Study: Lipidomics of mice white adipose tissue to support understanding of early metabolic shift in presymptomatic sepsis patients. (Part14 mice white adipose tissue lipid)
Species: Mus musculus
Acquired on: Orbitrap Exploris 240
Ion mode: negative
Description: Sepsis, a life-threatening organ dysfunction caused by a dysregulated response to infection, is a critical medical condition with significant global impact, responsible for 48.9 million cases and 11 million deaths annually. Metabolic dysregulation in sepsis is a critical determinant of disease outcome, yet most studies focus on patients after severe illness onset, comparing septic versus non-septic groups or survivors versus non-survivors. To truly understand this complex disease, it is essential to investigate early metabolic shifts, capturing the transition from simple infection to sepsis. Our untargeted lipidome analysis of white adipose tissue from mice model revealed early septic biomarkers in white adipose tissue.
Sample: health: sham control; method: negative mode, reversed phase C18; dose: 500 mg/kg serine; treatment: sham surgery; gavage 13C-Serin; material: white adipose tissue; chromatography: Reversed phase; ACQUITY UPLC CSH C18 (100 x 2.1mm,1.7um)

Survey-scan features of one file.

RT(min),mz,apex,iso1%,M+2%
10.34,800.485,2.2e5,-,-
10.34,975.438,2.0e5,-,-
10.35,217.866,3.5e5,-,-
10.35,512.166,3.0e5,-,-
10.35,1140.155,2.1e5,98,-
10.35,1088.161,2.0e5,101,92
10.36,914.468,4.9e5,55,23
10.36,229.874,3.2e5,-,-
10.36,774.482,2.6e5,48,50
10.36,861.447,2.4e5,-,-
10.36,857.609,2.3e5,-,-
10.36,982.455,2.1e5,59,20
10.37,846.481,1.1e6,49,-
10.37,953.122,5.9e5,-,-
10.37,954.122,5.8e5,94,53
10.37,1434.054,3.1e5,86,53
10.37,814.490,2.3e5,62,-
10.37,801.496,2.0e5,42,-
10.39,852.498,4.0e5,-,-
10.39,502.138,3.3e5,31,-
10.40,935.110,2.7e5,-,-
10.40,492.109,2.4e5,-,-
10.40,494.106,2.2e5,26,-
10.40,1139.153,2.0e5,-,-
10.41,750.325,3.0e5,50,95
10.43,856.606,4.7e5,-,-
10.44,936.111,4.7e5,79,73
10.47,917.185,3.6e5,71,48
10.47,932.107,2.9e5,78,62
10.47,926.080,2.7e5,63,79
10.48,1085.128,8.0e5,96,102
10.48,736.528,6.0e5,51,18
10.48,996.078,2.7e5,58,72
10.48,922.077,1.9e5,67,104
10.49,461.116,4.5e5,42,26
10.49,1142.084,4.4e5,-,-
10.50,747.136,7.2e5,-,-
10.50,727.107,4.3e5,70,-
10.50,507.121,2.0e5,52,-
10.53,817.158,1.4e6,76,71
10.53,907.207,9.7e5,88,74
10.54,1143.085,3.6e5,101,-
10.54,729.106,2.3e5,-,-
10.54,1103.118,2.0e5,-,-
10.55,1129.176,5.9e5,-,-
10.55,910.207,4.6e5,56,-
10.55,1070.145,3.1e5,-,-
10.55,1141.086,2.6e5,-,-
10.55,1145.199,2.3e5,102,-
10.55,764.573,2.0e5,-,-
10.56,748.135,2.9e5,-,-
10.56,1080.174,2.4e5,99,67
10.56,203.082,2.4e5,-,-
10.56,789.144,2.3e5,-,-
10.57,1113.152,3.9e5,-,-
10.57,1055.247,3.8e5,46,-
10.57,1169.118,2.5e5,-,-
10.57,1070.215,1.9e5,-,-
10.58,762.565,1.3e6,50,-
10.58,1051.249,1.1e6,102,98
10.58,1174.151,5.0e5,113,-
10.58,1138.242,3.8e5,-,-
10.58,1069.143,2.8e5,-,-
10.58,1071.145,2.8e5,78,-
10.58,1102.117,2.2e5,-,-
10.59,1121.135,4.2e5,-,-
10.59,1101.212,3.9e5,44,-
10.59,886.578,3.5e5,-,-
10.59,1026.444,3.1e5,60,-
10.59,1130.174,3.0e5,-,-
10.59,1178.151,2.7e5,-,-
10.59,756.314,2.1e5,-,-
10.60,225.025,1.3e6,-,-
10.60,902.512,4.3e5,-,-
10.60,1122.178,3.7e5,-,-
10.60,912.467,3.2e5,40,-
10.60,1137.246,3.0e5,-,-
10.60,864.506,3.0e5,50,-
10.60,299.044,3.0e5,-,-
10.60,1050.251,2.8e5,-,-
10.60,1069.218,2.3e5,-,-
10.60,821.601,1.9e5,-,-
10.60,1154.132,1.9e5,-,-
10.61,224.027,1.4e6,-,-
10.61,203.087,7.2e5,-,-
10.61,203.074,2.7e5,-,-
10.61,1079.173,2.7e5,-,-
10.61,770.551,2.0e5,-,-
10.61,804.197,2.0e5,-,-
10.61,730.178,2.0e5,-,-
10.62,241.056,1.4e6,-,-
10.62,896.497,1.1e6,57,-
10.62,1166.121,7.7e5,-,-
10.62,1054.248,6.9e5,-,-
10.62,1139.237,3.4e5,73,44
10.63,964.483,5.4e5,58,-
10.63,298.047,4.2e5,-,-
10.63,1177.152,4.0e5,-,-
10.63,1168.118,3.5e5,-,-
10.63,850.500,2.8e5,-,-
10.63,1094.442,1.9e5,-,-
10.63,1155.133,1.9e5,87,-
10.64,1164.123,6.6e5,81,-
10.64,1145.084,3.6e5,-,-
10.64,903.517,2.4e5,51,-
10.64,880.520,2.4e5,-,-
10.64,886.477,2.0e5,-,-
10.66,803.196,2.7e5,-,-
10.66,824.497,2.6e5,-,-
10.66,911.463,2.6e5,-,-
10.66,898.502,2.5e5,-,-
10.66,1140.086,2.4e5,-,-
10.66,940.483,1.9e5,-,-
10.66,951.143,1.9e5,89,-
10.67,1120.136,9.5e5,-,-
10.67,1111.106,5.3e5,-,-
10.67,1167.120,5.3e5,-,-
10.67,810.525,4.9e5,57,-
10.67,1123.178,3.0e5,-,-
10.67,1032.470,2.5e5,59,-
10.67,826.498,2.1e5,-,-
10.67,1153.131,2.1e5,-,-
10.68,1112.148,3.2e5,-,-
10.69,872.496,3.5e5,-,-
10.69,1028.138,2.9e5,-,-
10.69,851.511,2.0e5,52,-
10.70,750.544,6.4e5,58,-
10.70,1028.169,4.1e5,-,-
10.71,595.100,6.8e5,55,39
10.71,1025.168,5.4e5,-,-
10.72,641.107,1.9e5,-,-
10.75,792.552,9.8e5,41,15
10.75,1011.200,6.0e5,91,84
10.75,878.133,2.2e5,-,-
10.76,967.194,8.8e5,63,34
10.76,894.156,8.8e5,-,-
10.76,840.612,3.9e5,60,18
10.76,1146.086,2.4e5,-,-
10.76,879.127,2.0e5,58,30
10.79,803.104,3.2e5,79,65
10.80,893.155,1.0e6,-,-
10.80,965.195,9.9e5,87,-
10.81,895.154,7.3e5,57,29
10.81,875.145,4.4e5,83,74
10.84,652.513,4.0e5,41,-
10.84,673.414,2.3e5,47,38
10.84,663.385,2.2e5,-,-
10.85,574.497,5.6e5,41,32
10.85,601.516,4.4e5,39,12
10.87,856.566,2.7e5,48,-
10.87,341.049,1.9e5,-,-
10.88,299.002,2.9e5,-,-
10.90,898.578,1.9e5,-,-
11.00,764.581,8.3e5,48,15
11.00,891.176,2.3e5,89,-
11.01,705.512,1.9e5,41,-
11.02,743.139,5.7e5,66,53
11.02,801.126,1.9e5,68,54
11.03,776.341,6.0e5,46,100
11.03,786.369,3.3e5,51,72
11.03,777.473,2.0e5,48,-
11.04,886.578,3.2e5,51,20
11.06,1131.133,3.8e5,100,95
11.06,842.590,2.7e5,56,-
11.06,880.606,2.6e5,57,23
11.06,810.527,1.9e5,56,21
11.07,953.122,5.7e5,85,81
11.08,856.607,5.4e5,56,18
11.08,239.949,3.5e5,-,-
11.12,1071.167,9.1e5,100,97
11.12,210.950,6.2e5,-,-
11.12,845.640,2.8e5,50,22
11.14,880.501,4.4e5,53,19
11.14,753.553,2.7e5,-,-
11.14,948.488,2.4e5,-,-
11.14,886.518,2.0e5,54,27
11.16,782.330,2.0e5,43,86
11.17,818.532,6.6e5,52,16
11.18,229.874,2.9e5,-,-
11.18,657.416,2.4e5,43,-
11.18,653.442,1.9e5,39,-
11.19,724.528,2.6e5,46,-
11.20,656.283,1.3e6,35,96
11.22,666.312,5.8e5,39,65
11.22,585.454,3.7e5,38,-
11.23,660.277,3.9e5,38,-
11.25,1139.154,2.0e5,106,105
11.28,664.309,2.8e5,-,-
11.38,790.596,5.2e5,-,-
11.39,700.528,8.0e5,-,-
11.42,791.600,2.5e5,-,-
11.44,1071.167,7.3e5,92,91
11.44,776.555,2.9e5,-,-
11.45,701.532,3.4e5,-,-
11.48,1006.105,2.3e5,-,-
11.49,729.473,2.2e5,44,-
11.49,730.539,2.1e5,52,-
11.50,661.486,7.2e5,42,9
11.50,733.447,3.8e5,44,-
11.50,816.179,1.9e5,78,42
11.52,742.343,9.1e5,46,75
11.52,733.318,8.3e5,-,-
11.52,440.889,2.1e5,-,-
11.53,674.513,1.4e6,45,13
11.53,304.914,6.6e5,-,-
11.53,682.299,3.5e5,46,101
11.53,861.183,3.0e5,81,68
11.53,815.178,2.2e5,-,-
11.54,996.077,4.2e5,77,93
11.54,977.152,2.7e5,73,65
11.54,988.046,2.5e5,66,51
11.54,1007.106,2.0e5,86,53
11.55,626.536,3.9e5,43,12
11.56,616.507,1.9e5,-,-
11.58,871.654,3.8e5,-,-
11.63,872.657,2.2e5,-,-
11.68,752.559,6.6e5,50,14
11.69,658.299,2.8e5,37,93
11.75,742.539,1.5e6,54,17
11.75,888.623,2.1e5,58,21
11.75,263.889,2.0e5,-,-
11.78,231.918,2.4e5,-,-
11.80,1132.133,2.1e5,97,-
11.83,504.135,2.5e5,-,-
11.83,512.166,2.3e5,-,-
11.84,502.138,3.7e5,-,-
11.84,836.502,3.2e5,51,-
11.84,492.109,2.6e5,-,-
11.84,1131.132,1.9e5,-,-
11.85,768.515,1.1e6,53,13
11.85,830.486,7.4e5,45,17
11.86,758.486,2.3e5,-,-
11.87,898.472,4.0e5,53,22
11.87,768.359,2.0e5,48,69
11.88,494.106,2.6e5,-,-
11.89,792.554,7.8e5,51,21
11.89,758.330,3.3e5,49,93
11.89,953.121,2.7e5,94,81
11.89,960.444,2.0e5,-,-
11.91,1025.161,1.5e6,101,91
11.91,271.921,1.8e5,-,-
11.93,730.539,6.7e5,48,20
11.94,768.555,6.8e5,51,16
11.94,682.299,2.8e5,-,-
11.95,215.868,5.8e5,-,-
11.95,217.866,3.9e5,-,-
11.95,229.920,3.8e5,-,-
11.95,225.897,3.4e5,-,-
11.97,684.294,2.8e5,-,-
11.97,1072.167,2.4e5,89,53
11.98,1071.167,2.1e5,-,-
12.03,207.837,6.1e5,-,-
12.03,205.840,5.6e5,-,-
12.04,1115.211,2.8e5,103,109
12.04,257.819,2.3e5,-,-
12.06,209.834,1.9e5,-,-
12.07,221.842,6.3e5,-,-
12.07,255.822,2.3e5,-,-
12.08,219.845,9.5e5,-,-
12.08,818.531,3.0e5,-,-
12.08,1057.224,1.9e5,94,98
12.09,882.622,4.5e5,52,19
12.09,736.328,2.3e5,41,29
12.10,734.330,2.0e5,-,-
12.10,880.501,2.0e5,-,-
12.18,968.193,4.8e5,56,-
12.19,1029.192,4.7e5,-,-
12.19,1031.192,2.9e5,-,-
12.20,893.155,6.9e5,83,75
12.20,803.628,3.9e5,49,17
12.20,875.145,3.2e5,-,-
12.20,1110.117,1.9e5,-,-
12.21,966.195,8.8e5,92,-
12.21,776.559,3.5e5,55,-
12.21,829.644,2.4e5,49,23
12.22,1028.181,5.1e5,-,-
12.22,1030.192,4.6e5,-,-
12.22,1100.089,2.7e5,94,-
12.22,877.141,2.2e5,-,-
12.23,965.195,9.0e5,-,-
12.23,1079.188,7.2e5,87,79
12.23,1003.170,4.1e5,71,48
12.23,1001.171,3.3e5,91,-
12.23,1102.088,3.1e5,71,51
12.23,780.554,2.8e5,52,21
12.23,876.145,2.4e5,-,-
12.27,764.559,2.6e5,55,-
12.28,261.892,3.1e5,-,-
12.32,1025.162,1.4e6,101,-
12.32,806.591,9.9e5,48,14
12.32,692.327,2.8e5,43,69
12.33,1028.159,8.1e5,54,28
12.33,682.298,6.4e5,40,93
12.33,686.292,2.1e5,37,-
12.34,611.470,1.9e5,38,19
12.36,685.297,2.2e5,-,-
12.38,1161.218,2.1e5,111,-
12.40,1115.211,2.5e5,104,-
12.57,708.314,2.1e5,36,89
12.58,1036.096,4.4e5,73,69
12.58,1034.097,2.8e5,81,-
12.59,288.936,2.1e5,-,-
12.63,1044.126,1.4e6,90,-
12.63,1040.227,2.0e5,-,-
12.64,1070.208,2.1e5,-,-
12.64,1105.140,1.9e5,-,-
12.65,1026.162,1.3e6,98,63
12.65,1064.185,9.9e5,-,-
12.65,1106.138,2.3e5,60,41
12.65,1030.159,2.2e5,-,-
12.65,1060.153,2.2e5,-,-
12.66,1025.161,1.3e6,-,-
12.66,855.659,8.6e5,-,-
12.66,963.269,1.9e5,83,-
12.67,1039.229,4.3e5,-,-
12.67,1104.140,1.9e5,-,-
12.68,1065.186,9.8e5,79,44
12.68,835.615,5.7e5,24,-
12.68,1030.552,4.6e5,-,-
12.69,962.564,7.9e5,63,-
12.69,1029.157,4.8e5,-,-
12.69,856.662,4.7e5,-,-
12.69,884.568,2.6e5,51,21
12.69,1092.523,2.2e5,-,-
12.69,916.569,2.0e5,76,-
12.70,221.025,5.5e5,-,-
12.70,968.580,4.6e5,53,20
12.70,890.564,2.4e5,51,42
12.71,822.578,5.2e5,50,44
12.71,1031.555,2.6e5,38,-
12.71,849.595,2.2e5,58,-
12.73,859.658,3.2e5,57,23
12.73,1098.540,2.1e5,67,-
12.74,1037.582,2.0e5,52,-
12.75,1023.533,2.1e5,-,-
12.77,256.955,5.2e5,-,-
12.88,1100.089,5.6e5,96,-
12.88,1006.168,3.1e5,50,22
12.89,1103.086,4.7e5,65,35
12.89,1092.058,2.9e5,65,-
12.91,1017.196,3.5e5,38,-
12.92,1102.087,6.8e5,-,-
12.92,1110.117,4.4e5,-,-
12.93,686.311,3.0e5,38,-
12.94,207.837,5.1e5,-,-
12.97,684.314,2.8e5,-,-
13.00,209.834,1.9e5,-,-
13.01,862.558,2.1e5,47,19
13.01,255.822,1.9e5,-,-
13.02,257.819,2.0e5,-,-
13.05,768.554,2.1e5,55,-
13.06,610.541,5.4e5,41,10
13.06,1058.225,2.2e5,93,61
13.06,1057.223,2.0e5,-,-
13.08,600.512,1.9e5,-,-
13.09,1091.061,2.5e5,-,-
13.09,882.622,2.3e5,61,-
13.10,1003.170,1.5e6,66,47
13.10,1001.171,1.2e6,90,-
13.10,1100.089,7.2e5,77,92
13.10,1110.117,6.2e5,85,83
13.10,715.547,3.5e5,-,-
13.10,1089.147,3.1e5,-,-
13.10,1092.058,2.9e5,-,-
13.10,1037.196,2.4e5,91,88
13.10,1094.056,1.9e5,-,-
13.11,803.105,8.5e5,80,69
13.11,1061.138,5.0e5,102,-
13.11,339.200,3.8e5,-,-
13.11,1160.053,2.4e5,82,97
13.11,1090.060,2.0e5,-,-
13.12,1139.153,1.2e6,106,102
13.12,1063.137,6.9e5,63,41
13.12,858.622,5.6e5,50,19
13.12,1090.157,3.5e5,-,-
13.13,718.539,3.0e5,40,-
13.13,885.673,2.4e5,61,-
13.14,714.581,4.4e5,-,-
13.14,493.242,3.6e5,-,-
13.14,682.598,3.4e5,52,-
13.14,746.329,3.3e5,42,79
13.14,672.570,1.9e5,53,-
13.15,1118.206,1.3e6,-,-
13.15,752.340,1.2e6,48,108
13.15,762.372,4.7e5,37,54
13.15,1120.208,4.3e5,47,-
13.15,1229.207,4.2e5,99,-
13.15,492.109,4.1e5,27,84
13.15,756.333,3.4e5,-,-
13.15,297.153,2.2e5,-,-
13.15,1233.201,2.2e5,45,-
13.16,1178.182,7.6e5,-,-
13.16,681.511,3.7e5,56,-
13.16,708.615,3.3e5,34,-
13.16,753.473,3.1e5,-,-
13.16,640.552,2.8e5,-,-
13.16,1222.187,2.8e5,120,-
13.16,491.359,2.6e5,-,-
13.16,1221.188,2.1e5,-,-
13.16,248.960,2.0e5,-,-
